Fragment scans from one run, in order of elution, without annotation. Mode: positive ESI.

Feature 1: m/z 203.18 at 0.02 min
67.055;5, 69.070;8, 81.070;26, 93.070;19, 95.086;70, 105.070;42, 107.086;33, 109.102;54, 119.086;45, 121.101;18, 123.117;7, 129.070;16, 133.101;51, 135.117;4, 147.117;57, 161.132;30, 175.148;20, 203.179;100

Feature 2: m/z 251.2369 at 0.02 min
55.055;20, 57.071;8, 64.976;7, 64.979;11, 67.055;41, 69.070;35, 81.070;83, 83.086;36, 93.070;5, 95.086;100, 97.102;32, 107.086;8, 109.101;44, 121.102;15, 123.117;20, 135.117;18, 163.148;5, 251.236;17

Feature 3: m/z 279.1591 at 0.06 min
63.923;57, 71.086;6, 83.968;3, 125.977;3, 149.023;100, 150.026;5, 202.186;3, 207.770;3, 272.695;3

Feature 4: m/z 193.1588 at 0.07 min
71.050;8, 81.070;9, 83.086;10, 95.086;17, 97.065;15, 109.065;11, 109.101;17, 113.861;8, 119.085;12, 123.117;33, 135.117;18, 137.096;10, 147.117;8, 150.086;8, 175.148;16, 193.159;100

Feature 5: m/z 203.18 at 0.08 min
69.070;8, 81.070;38, 91.055;5, 93.070;11, 95.086;81, 105.070;40, 107.086;35, 109.101;59, 119.086;53, 121.101;24, 123.117;10, 129.069;11, 133.101;63, 147.117;65, 161.132;35, 175.148;20, 185.132;6, 203.179;100

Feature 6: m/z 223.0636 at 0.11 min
64.041;16, 64.044;100, 73.047;21, 91.058;40, 207.031;12, 208.948;9

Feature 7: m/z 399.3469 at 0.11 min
57.070;24, 71.086;100, 85.102;64, 101.060;83, 111.044;95, 124.920;14, 129.054;25, 145.025;18, 282.130;16

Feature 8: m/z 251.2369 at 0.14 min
55.055;10, 57.071;10, 67.055;34, 69.070;47, 81.070;88, 83.086;35, 95.086;100, 97.101;27, 107.086;9, 109.102;49, 111.117;6, 121.101;19, 123.117;23, 135.117;17, 137.134;6, 149.132;6, 206.014;6, 251.236;21

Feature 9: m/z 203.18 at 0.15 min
63.924;26, 63.927;39, 69.070;10, 81.070;29, 93.070;8, 95.086;85, 105.070;38, 107.086;44, 109.102;56, 119.086;45, 121.101;24, 123.117;8, 129.070;6, 133.101;60, 147.117;77, 161.132;33, 175.149;7, 203.179;100

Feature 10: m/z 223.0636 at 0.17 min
77.946;23, 91.058;100, 155.094;22, 207.081;25

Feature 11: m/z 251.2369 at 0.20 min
55.055;23, 67.055;32, 69.070;33, 81.070;83, 83.086;41, 95.086;100, 97.064;5, 97.102;25, 107.086;10, 109.101;44, 121.102;20, 123.117;20, 135.117;9, 137.132;10, 151.148;7, 210.096;7, 233.227;6, 251.237;27

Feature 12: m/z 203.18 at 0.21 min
55.055;9, 81.070;40, 83.086;6, 91.055;7, 93.071;12, 95.086;75, 105.070;58, 107.086;40, 109.102;62, 119.086;73, 121.101;28, 129.070;11, 133.101;66, 147.117;70, 148.120;10, 161.133;27, 175.148;23, 203.179;100

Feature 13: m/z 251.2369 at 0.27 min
55.055;10, 57.071;5, 67.055;31, 69.071;34, 79.055;5, 81.070;83, 83.086;24, 93.070;6, 95.086;100, 97.102;29, 107.086;5, 109.101;44, 111.117;9, 121.101;7, 123.117;10, 135.117;9, 149.133;6, 251.236;19

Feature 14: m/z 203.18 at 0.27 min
69.070;10, 81.070;29, 91.055;6, 93.070;19, 95.086;74, 105.070;38, 107.086;49, 109.101;49, 119.086;44, 121.101;21, 123.117;8, 129.070;6, 133.101;50, 147.117;67, 161.133;39, 175.148;25, 185.132;6, 203.180;100

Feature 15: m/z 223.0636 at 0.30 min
63.790;100, 73.047;11, 81.125;6, 91.058;23, 180.236;7

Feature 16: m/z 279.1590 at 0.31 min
57.070;5, 64.970;24, 149.023;100, 192.906;3

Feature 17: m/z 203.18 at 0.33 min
67.055;7, 69.070;8, 81.070;35, 93.070;7, 95.086;75, 105.070;44, 107.086;44, 109.102;41, 119.085;45, 121.101;23, 123.117;4, 129.070;21, 133.101;49, 147.117;67, 161.132;34, 175.148;18, 185.133;6, 203.179;100

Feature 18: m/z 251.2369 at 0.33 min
55.055;12, 57.071;8, 67.055;39, 69.071;40, 71.086;6, 81.070;90, 83.086;35, 95.086;100, 97.101;26, 107.086;6, 109.101;31, 121.102;8, 123.117;19, 135.117;11, 137.133;6, 149.132;7, 233.226;7, 251.236;22

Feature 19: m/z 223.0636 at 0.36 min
56.681;6, 62.306;7, 63.785;17, 63.789;100, 73.047;9, 77.270;5, 78.948;5, 91.058;11, 107.493;6, 107.812;6, 212.644;5

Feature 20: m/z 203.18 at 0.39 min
55.055;6, 69.070;15, 81.070;40, 91.055;8, 93.070;22, 95.086;86, 105.070;54, 107.086;51, 109.102;62, 119.086;62, 121.101;28, 123.117;9, 133.101;61, 134.105;8, 147.117;77, 161.132;33, 175.148;15, 203.180;100

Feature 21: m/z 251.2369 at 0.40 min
55.055;22, 57.071;10, 64.986;33, 67.055;39, 69.071;33, 81.070;82, 83.086;39, 95.086;100, 96.089;6, 97.102;33, 107.085;6, 109.101;56, 121.102;11, 123.117;12, 135.117;9, 149.133;8, 251.237;11

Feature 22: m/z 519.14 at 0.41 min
73.047;34, 91.058;47, 149.045;30, 167.056;69, 238.832;7, 255.898;6, 268.267;6, 268.840;6, 281.049;11, 283.029;7, 297.164;7, 299.061;100, 300.062;13, 315.349;6, 344.976;32, 359.029;11, 460.518;7, 465.708;8

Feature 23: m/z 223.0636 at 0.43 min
55.081;49, 69.070;43, 91.058;100, 207.080;67

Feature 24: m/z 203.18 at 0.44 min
58.909;4, 61.068;5, 81.070;24, 95.086;71, 105.070;35, 107.086;42, 109.102;43, 119.086;50, 121.102;13, 129.070;8, 133.101;55, 147.117;71, 161.133;30, 162.136;7, 175.148;13, 203.179;100

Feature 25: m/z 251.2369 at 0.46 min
55.055;12, 57.070;10, 64.990;29, 67.055;36, 69.070;32, 81.070;94, 83.086;33, 95.086;100, 97.102;30, 107.086;10, 109.102;42, 111.117;7, 121.101;11, 123.117;20, 135.117;8, 137.133;8, 233.227;7, 251.237;12

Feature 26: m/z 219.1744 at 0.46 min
69.070;8, 81.070;9, 95.086;24, 105.070;8, 109.101;8, 119.086;21, 121.065;9, 123.117;7, 135.080;9, 135.117;7, 145.101;18, 159.117;11, 161.133;10, 163.112;10, 201.164;20, 203.143;8, 205.161;8, 219.174;100

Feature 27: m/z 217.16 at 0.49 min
91.055;13, 95.086;20, 105.070;20, 109.101;25, 119.086;24, 129.070;24, 130.032;52, 147.080;23, 147.117;21, 161.096;23, 161.132;22, 181.069;13, 217.158;100

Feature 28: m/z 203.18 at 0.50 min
69.070;6, 81.070;31, 91.055;7, 95.086;70, 105.070;40, 107.086;26, 109.101;50, 119.086;46, 121.101;22, 123.117;8, 129.070;22, 133.101;53, 147.117;52, 161.133;24, 175.148;24, 203.180;100

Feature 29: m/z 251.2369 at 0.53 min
55.055;24, 57.070;10, 64.990;41, 67.055;49, 69.070;40, 69.090;6, 70.088;5, 81.070;88, 83.086;42, 93.070;8, 95.086;100, 97.101;38, 109.102;46, 121.102;12, 123.117;7, 135.117;9, 149.133;10, 251.236;15

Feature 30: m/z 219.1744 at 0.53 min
81.070;10, 95.086;11, 105.070;10, 107.086;12, 109.065;7, 109.101;7, 119.085;18, 123.080;6, 123.117;6, 135.080;12, 145.101;28, 159.117;10, 161.133;10, 173.133;8, 201.164;22, 203.143;8, 205.159;11, 219.174;100

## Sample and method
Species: Euphorbiaceae
MS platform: Q-Exactive Plus
Preparation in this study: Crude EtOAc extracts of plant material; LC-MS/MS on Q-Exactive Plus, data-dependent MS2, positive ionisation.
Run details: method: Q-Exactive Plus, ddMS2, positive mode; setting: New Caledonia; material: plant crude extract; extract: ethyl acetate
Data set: New Caledonian Euphorbiaceae part2
